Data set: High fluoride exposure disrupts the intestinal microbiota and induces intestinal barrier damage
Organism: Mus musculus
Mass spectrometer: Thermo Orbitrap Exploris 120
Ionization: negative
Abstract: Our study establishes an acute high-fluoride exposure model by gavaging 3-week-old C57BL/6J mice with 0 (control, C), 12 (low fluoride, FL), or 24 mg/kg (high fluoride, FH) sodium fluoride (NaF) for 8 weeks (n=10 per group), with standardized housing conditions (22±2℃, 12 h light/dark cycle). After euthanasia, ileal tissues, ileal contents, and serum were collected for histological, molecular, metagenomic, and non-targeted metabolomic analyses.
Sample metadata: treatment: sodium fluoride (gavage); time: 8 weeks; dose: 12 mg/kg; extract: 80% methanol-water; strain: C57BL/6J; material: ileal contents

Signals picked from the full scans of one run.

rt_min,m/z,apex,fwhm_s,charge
0.67,80.9747,3.1e6,4,-
0.67,215.1033,2.0e6,2,-
0.67,566.1564,1.9e6,3,1
0.67,601.0911,1.0e6,4,1
0.67,613.0700,8.8e5,4,-
0.67,192.9921,6.6e5,8,-
0.67,615.0673,6.5e5,3,-
0.67,361.0897,5.8e5,3,-
0.67,583.0867,5.2e5,3,-
0.67,444.1354,4.7e5,3,-
0.67,220.0391,4.4e5,2,-
0.67,593.1566,4.1e5,2,-
0.68,605.1928,2.2e6,1,1
0.68,459.1371,1.7e6,2,-
0.68,207.8364,1.6e6,7,-
0.68,198.8080,1.6e6,3,-
0.68,82.9718,1.4e6,4,-
0.68,320.0146,1.2e6,3,-
0.68,227.1032,1.1e6,1,-
0.68,782.2215,5.5e5,1,-
0.68,203.7986,5.1e5,3,-
0.68,601.1266,4.7e5,3,-
0.68,707.2346,4.6e5,4,-
0.68,201.0527,4.0e5,2,-
0.68,199.0373,3.8e5,5,-
0.68,888.1717,3.5e5,1,-
0.68,471.1345,3.5e5,2,-
0.68,247.0931,2.6e6,2,-
0.68,166.0175,1.1e6,2,-
0.68,619.1719,6.1e5,1,-
0.68,615.1437,5.6e5,2,-
0.68,317.1091,5.4e5,4,-
0.68,523.1407,4.7e5,2,-
0.68,316.1144,4.2e5,2,-
0.68,322.0118,4.2e5,6,-
0.68,347.1193,4.0e5,3,-
0.68,194.9964,3.7e5,3,-
0.69,260.0883,2.2e6,2,-
0.69,317.0637,1.5e6,2,-
0.69,333.0948,1.4e6,1,-
0.69,505.1440,1.4e6,1,-
0.69,105.0191,8.7e5,3,-
0.69,603.1764,8.6e5,2,-
0.69,290.0987,8.5e5,3,-
0.69,288.0833,7.4e5,2,-
0.69,449.1058,6.5e5,3,-
0.69,221.0663,5.1e5,3,-
0.69,389.1297,5.1e5,3,-
0.69,171.0407,5.0e5,2,-
0.69,300.0831,4.8e5,2,-
0.69,351.0561,4.6e5,1,-
0.69,182.0566,3.6e5,3,-
0.69,242.0777,2.8e6,2,1
0.69,275.0878,2.8e6,2,1
0.69,284.0536,2.0e6,1,-
0.69,671.1881,1.8e6,1,1
0.69,480.1130,1.5e6,2,-
0.69,248.0770,1.4e6,2,-
0.69,110.9755,1.4e6,8,-
0.69,489.1489,1.4e6,1,-
0.69,187.1084,1.3e6,2,-
0.69,241.0405,1.2e6,1,-
0.69,217.1189,1.1e6,2,-
0.69,185.0927,1.1e6,1,-
0.69,172.0612,1.1e6,1,-
0.69,231.0983,1.0e6,1,-
0.69,286.0150,1.0e6,2,-
0.69,245.1139,9.7e5,2,-
0.69,332.1092,9.5e5,2,-
0.69,271.0057,9.5e5,2,-
0.69,205.0351,9.1e5,1,-
0.69,223.0455,9.0e5,2,-
0.69,430.0841,8.9e5,1,-
0.69,419.1411,8.2e5,1,-
0.69,311.0977,7.9e5,2,-
0.69,259.0587,7.8e5,3,-
0.69,192.0331,7.7e5,1,-
0.69,329.1090,7.2e5,2,-
0.69,833.2417,6.7e5,2,-
0.69,244.1298,6.4e5,1,-
0.69,276.9127,6.3e5,1,-
0.69,304.1144,6.3e5,2,-
0.69,330.1299,6.1e5,1,-
0.69,286.0505,6.1e5,1,-
0.69,321.0824,6.0e5,1,-
0.69,137.0354,5.9e5,1,-
0.69,339.0937,5.6e5,3,-
0.69,196.0280,5.3e5,4,-
0.69,204.0509,5.3e5,1,-
0.69,441.0907,5.3e5,1,-
0.69,357.0855,5.2e5,1,-
0.69,138.9704,5.0e5,4,-
0.69,430.1562,4.9e5,3,-
0.69,242.1140,4.7e5,2,-
0.69,177.0401,4.5e5,11,-
0.69,376.1353,4.5e5,2,-
0.69,721.2498,4.5e5,1,-
0.69,283.0777,4.1e5,8,-
0.69,208.0280,4.1e5,3,-
0.69,176.0560,4.0e5,2,-
0.69,331.1248,3.9e5,2,-
0.69,255.0541,3.5e5,1,-
0.70,239.0435,3.1e6,2,-
0.70,275.0702,2.4e6,2,1
0.70,335.0487,2.3e6,1,-
0.70,272.0882,2.3e6,2,-
0.70,290.0875,2.1e6,2,-
0.70,215.0668,2.1e6,1,-
0.70,173.0564,2.0e6,2,-
0.70,204.0873,1.8e6,2,-
0.70,427.1083,1.6e6,1,-
0.70,367.9966,1.6e6,1,-
0.70,191.0192,1.3e6,4,-
0.70,545.1503,1.3e6,1,-
0.70,185.0563,1.2e6,3,-
0.70,337.0770,1.1e6,2,-
0.70,220.0821,1.0e6,2,-
0.70,292.0698,9.8e5,2,-
0.70,261.0722,9.5e5,2,-
0.70,116.0715,9.0e5,2,-
0.70,190.0717,8.7e5,2,-
0.70,163.0608,8.4e5,1,-
0.70,411.0895,8.4e5,1,-
0.70,530.1382,7.7e5,2,-
0.70,188.0560,7.4e5,3,-
0.70,129.0191,7.4e5,12,-
0.70,450.1114,6.8e5,1,-
0.70,529.1550,6.7e5,1,-
0.70,226.0831,5.9e5,3,-
0.70,822.2284,5.9e5,1,-
0.70,419.0948,5.9e5,2,-
0.70,187.0721,5.9e5,2,-
0.70,228.0623,5.9e5,2,-
0.70,482.1106,5.8e5,1,-
0.70,314.1001,5.6e5,1,-
0.70,115.0034,5.6e5,2,-
0.70,582.1231,5.5e5,2,-
0.70,363.0778,5.3e5,1,-
0.70,581.1477,5.2e5,1,-
0.70,144.0299,5.2e5,2,-
0.70,322.1140,5.2e5,2,-
0.70,286.1037,5.0e5,2,-
0.70,325.1133,4.7e5,2,-
0.70,314.0736,4.6e5,2,-
0.70,301.0421,4.4e5,1,-
0.70,116.0350,4.4e5,4,-
0.70,221.0297,4.4e5,2,-
0.70,355.0443,4.4e5,2,-
0.70,230.0161,4.3e5,1,-
0.70,229.0825,4.1e5,2,-
0.70,429.1238,4.1e5,2,-
0.70,299.0726,3.8e5,1,-
0.70,254.0432,3.5e5,2,-
0.70,206.0488,1.9e6,2,-
0.70,295.1028,9.4e5,2,-
0.70,390.1145,8.9e5,2,-
0.70,224.9792,6.8e5,2,-
0.70,586.1404,6.6e5,1,-
0.70,601.1532,6.2e5,1,-
0.70,311.0466,5.0e5,1,-
0.70,231.0618,4.8e5,3,-
0.70,330.0681,4.6e5,3,-
0.70,266.0888,2.5e6,2,-
0.70,414.1255,3.6e5,2,-
0.71,205.8392,1.7e6,7,-
0.71,325.0328,8.8e5,8,-
0.71,94.9249,2.9e6,4,-
0.71,257.9273,1.1e6,4,-
0.72,259.9241,4.4e5,6,-
0.72,287.0547,2.2e6,3,1
0.72,124.0071,2.0e6,10,-
0.72,77.9107,8.8e5,3,-
0.72,297.9803,4.5e5,2,-
0.73,295.9833,7.4e5,2,-
0.73,383.1208,6.1e5,2,-
0.73,240.0222,5.4e5,2,-
0.73,96.9219,5.2e5,3,-
0.73,253.9988,4.9e5,2,-
0.73,657.0518,4.7e5,8,-
0.73,437.0407,3.5e5,4,-
0.73,221.9508,3.0e6,5,-
0.73,180.0662,1.8e6,4,-
0.73,238.0248,1.7e6,2,-
0.73,242.0513,8.2e5,10,-
0.73,418.1197,7.0e5,5,-
0.73,279.9092,6.8e5,4,-
0.73,148.0435,6.5e5,6,-
0.73,655.0547,5.5e5,4,-
0.73,742.1931,4.6e5,2,-
0.74,263.0436,1.8e6,6,1
0.74,119.9467,7.7e5,4,-
0.74,248.0534,5.5e5,5,-
0.74,246.9773,4.9e5,6,-
0.75,257.0774,8.4e5,5,-
0.75,187.8606,1.1e6,3,-
0.75,189.8577,7.2e5,3,-
0.75,404.1037,4.9e5,5,-
0.75,146.9656,4.5e5,4,-
0.76,102.9566,1.3e6,8,-
0.76,252.0179,4.1e5,12,-
0.76,607.1249,1.7e6,8,-
0.76,290.0624,4.0e5,4,-
0.77,128.0350,2.3e6,5,-
0.77,769.1777,1.0e6,7,1
0.77,728.2086,1.0e6,5,-
0.77,273.0721,5.0e5,8,-
0.77,609.1225,5.5e5,7,1
0.77,203.0200,4.9e5,7,-
0.77,104.9536,4.3e5,8,-
0.77,624.1148,4.0e5,5,-
0.79,461.1503,1.4e6,11,1
0.79,779.2057,8.8e5,8,-
0.79,160.0611,5.7e5,5,-
0.79,79.0250,3.6e5,4,-
0.79,329.0112,1.7e6,12,-
0.79,421.0272,1.6e6,7,-
0.79,157.0114,8.0e5,4,-
0.79,146.9827,6.8e5,4,-
0.79,650.2123,6.1e5,11,1
0.79,201.0376,5.2e5,3,-
0.79,431.1398,3.8e5,4,-
0.80,593.1924,1.9e6,4,1
0.80,271.1028,1.0e6,4,1
0.80,661.1796,3.9e5,3,-
0.80,269.0872,2.3e6,4,1
0.80,755.2455,8.4e5,4,1
0.80,445.1554,4.2e5,4,-
0.82,617.1537,1.5e6,11,1
0.82,172.9580,4.6e5,8,-
0.84,112.9854,2.0e6,11,-
0.84,503.1604,1.0e6,12,-
0.85,75.0086,1.9e6,12,-
0.87,180.8993,3.8e5,7,-
0.88,87.0086,2.3e6,32,-
0.88,187.8606,8.2e5,6,-
0.89,197.8075,1.6e6,5,-
0.89,195.8105,1.2e6,5,-
0.89,540.0532,3.5e5,5,-
0.89,199.8046,7.5e5,5,-
0.90,241.0019,7.7e5,6,-
0.90,224.0230,5.8e5,3,-
0.90,235.9256,9.4e5,6,-
0.91,190.9280,1.1e6,6,-
0.91,146.9383,4.7e5,6,-
0.91,207.9307,4.0e5,6,-
0.91,183.8479,3.7e5,3,-
0.91,254.9811,1.7e6,3,1
0.92,607.1716,1.2e6,2,1
0.92,351.0558,3.9e5,2,-
0.93,288.0831,3.1e6,2,1
0.93,75.0086,2.0e6,17,-
0.93,601.1281,1.6e6,3,1
0.93,278.0543,1.7e6,2,1
0.93,262.0014,1.6e6,2,-
0.93,519.1560,9.7e5,2,-
0.93,233.0774,4.8e5,3,-
0.93,841.2634,3.9e5,2,2
0.93,251.9726,3.7e5,3,-
0.94,217.0825,2.1e6,2,1
0.94,126.9526,1.0e6,4,-
0.94,593.1923,2.1e6,2,1
0.94,665.2127,9.9e5,14,1
0.94,236.0770,9.5e5,2,-
0.94,605.1920,9.4e5,2,-
0.94,271.0312,8.0e5,1,-
0.94,187.1083,6.0e5,2,-
0.94,763.1802,5.2e5,3,-
0.94,863.2422,4.8e5,2,-
0.94,347.0723,2.7e6,2,1
0.94,215.0669,1.9e6,2,-
0.94,755.2450,1.8e6,2,1
0.94,261.0723,1.7e6,2,-
0.94,332.1093,1.6e6,2,-
0.94,295.0597,1.3e6,2,-
0.94,226.0829,1.3e6,2,-
0.94,269.0872,1.2e6,3,-
0.94,337.0780,1.1e6,1,1
0.94,671.1885,1.0e6,1,1
0.94,145.0139,9.8e5,2,-
0.94,271.0058,9.7e5,1,-
0.94,163.0608,8.9e5,2,-
0.94,187.0415,8.8e5,2,-
0.94,237.0611,6.9e5,2,-
0.94,301.9974,6.8e5,2,-
0.94,245.1138,6.6e5,2,-
0.94,231.0982,6.5e5,2,-
0.94,329.1094,6.2e5,2,-
0.94,259.0566,6.2e5,2,-
0.94,219.0506,6.0e5,2,-
0.94,357.0856,5.8e5,2,-
0.94,430.1575,5.7e5,2,-
0.94,419.1420,5.7e5,1,-
0.94,264.0559,5.4e5,2,-
0.94,124.0150,5.3e5,2,-
0.94,619.1715,5.1e5,1,-
0.94,234.0072,5.0e5,2,-
0.94,194.9965,4.9e5,7,-
0.94,252.0178,4.7e5,2,-
0.94,220.0822,4.6e5,2,-
0.94,356.0839,4.6e5,1,-
0.94,302.1349,4.5e5,2,-
0.94,232.0458,4.4e5,1,-
0.94,311.0981,4.2e5,2,-
0.94,210.0073,4.1e5,1,-
0.94,827.2635,4.0e5,1,-
0.94,326.0736,4.0e5,1,-
0.94,176.0561,3.9e5,2,-
0.94,300.0832,3.8e5,2,-
0.94,299.0006,3.8e5,2,-
0.94,431.1403,3.7e5,2,-
0.94,248.0230,3.6e5,3,-
0.94,425.0431,3.5e5,2,-
0.95,427.1083,2.6e6,2,1
0.95,204.0873,2.4e6,1,1
0.95,148.0434,2.3e6,2,-
0.95,173.0087,2.1e6,2,-
0.95,873.2712,1.9e6,2,1
0.95,794.2556,1.8e6,2,1
0.95,271.9900,1.8e6,2,-
0.95,195.0329,1.7e6,2,-
0.95,180.0332,1.6e6,2,-
0.95,218.0665,1.6e6,2,-
0.95,247.0930,1.5e6,2,-
0.95,833.2413,1.4e6,1,1
0.95,185.0564,1.4e6,2,-
0.95,186.0403,1.3e6,2,-
0.95,458.1153,1.3e6,1,1
0.95,450.1179,1.3e6,1,-
0.95,231.0617,1.2e6,2,-
0.95,424.1210,1.2e6,1,1
0.95,264.9879,1.1e6,2,-
0.95,534.1553,1.1e6,1,-
0.95,444.1364,1.1e6,2,-
0.95,632.2031,1.1e6,2,1
0.95,443.0978,1.0e6,1,-
0.95,91.0285,1.0e6,2,-
0.95,330.1300,9.2e5,2,-
0.95,209.0121,9.0e5,2,-
0.95,432.1251,8.7e5,1,-
0.95,392.1122,8.6e5,1,-
0.95,296.0632,8.5e5,1,-
0.95,210.0437,8.4e5,2,-
0.95,249.0070,8.3e5,2,-
0.95,216.0509,8.2e5,2,-
0.95,451.1200,7.9e5,2,-
0.95,402.1149,7.5e5,1,-
0.95,490.1416,7.5e5,2,-
0.95,322.1138,7.4e5,2,-
0.95,202.0716,7.4e5,2,-
0.95,177.0765,6.9e5,1,-
0.95,189.0400,6.8e5,2,-
0.95,325.1134,6.7e5,2,-
0.95,158.0455,6.6e5,2,-
0.95,519.1367,6.4e5,1,-
0.95,200.0560,6.4e5,2,-
0.95,253.0381,6.3e5,2,-
0.95,174.0404,6.2e5,2,-
0.95,271.0566,6.2e5,1,-
0.95,190.0718,6.1e5,2,-
0.95,173.0563,6.0e5,3,-
0.95,278.1240,6.0e5,2,-
0.95,424.1019,5.8e5,2,-
0.95,390.1142,5.6e5,2,-
0.95,239.0227,5.6e5,2,-
0.95,147.0296,5.6e5,2,-
0.95,500.1622,5.5e5,1,-
0.95,197.9896,5.5e5,1,-
0.95,346.1245,5.5e5,2,-
0.95,603.1765,5.4e5,2,-
0.95,595.1377,5.3e5,1,-
0.95,236.0595,5.2e5,2,-
0.95,515.1243,5.0e5,1,-
0.95,238.0386,4.9e5,2,-
0.95,407.1301,4.9e5,1,-
0.95,376.0552,4.9e5,2,-
0.95,374.0763,4.8e5,1,-
0.95,343.1242,4.7e5,3,-
0.95,384.0927,4.7e5,2,-
0.95,299.0369,4.7e5,2,-
0.95,209.0562,4.6e5,2,-
0.95,318.0934,4.6e5,2,-
0.95,353.0715,4.5e5,1,-
0.95,368.0215,4.5e5,2,-
0.95,216.0986,4.5e5,2,-
0.95,168.0177,4.3e5,2,-
0.95,244.1297,4.2e5,2,-
0.95,417.1251,4.2e5,1,-
0.95,251.0226,4.1e5,2,-
0.95,459.1358,4.1e5,2,-
0.95,204.0509,4.0e5,1,-
0.95,389.1303,4.0e5,2,-
0.95,337.9994,3.9e5,2,-
0.95,383.0952,3.9e5,1,-
0.95,311.0477,3.8e5,2,-
0.95,269.0695,3.6e5,1,-
0.95,956.3081,3.6e5,2,-
0.95,301.1035,3.6e5,2,-
0.95,265.0563,3.6e5,2,-
0.95,181.0173,3.5e5,1,-
0.95,448.1562,3.5e5,1,-
